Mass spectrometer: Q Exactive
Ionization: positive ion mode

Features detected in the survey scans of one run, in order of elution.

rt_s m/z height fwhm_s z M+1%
1116 910.722 5.0e5 26 - -
1116 593.832 4.6e5 23 - -
1116 550.838 4.4e5 10 - -
1116 687.800 4.4e5 25 - -
1116 583.810 3.6e5 20 - -
1116 625.801 3.2e5 12 - -
1116 855.765 3.1e5 25 - -
1116 728.320 2.9e5 16 2 69
1116 235.014 2.9e5 23 - -
1116 709.783 2.4e5 26 - -
1116 815.747 2.2e5 25 - -
1116 792.294 1.7e5 22 - -
1116 846.745 1.7e5 20 - -
1116 624.329 1.7e5 19 - -
1116 73.196 1.7e5 22 - -
1116 938.277 1.6e5 15 - -
1116 613.338 1.4e5 16 - -
1116 784.742 1.3e5 10 - -
1116 969.276 1.2e5 9 - -
1116 803.285 1.2e5 15 - -
1116 657.302 1.1e5 17 - -
1116 84.531 9.7e4 17 - -
1116 89.416 8.2e4 19 - -
1117 601.847 5.9e5 20 - -
1117 917.766 5.9e5 17 - -
1117 866.760 5.4e5 19 - -
1117 571.850 5.1e5 25 - -
1117 603.820 4.6e5 23 - -
1117 959.756 4.4e5 25 2 64
1117 770.312 3.6e5 7 - -
1117 519.838 3.3e5 17 - -
1117 939.748 3.2e5 26 - -
1117 340.865 2.5e5 25 - -
1117 611.867 2.3e5 17 - -
1117 275.032 2.2e5 20 - -
1117 212.033 2.1e5 28 - -
1117 129.108 1.7e5 31 - -
1117 248.931 1.7e5 26 - -
1117 466.855 1.5e5 16 - -
1117 918.268 1.5e5 28 - -
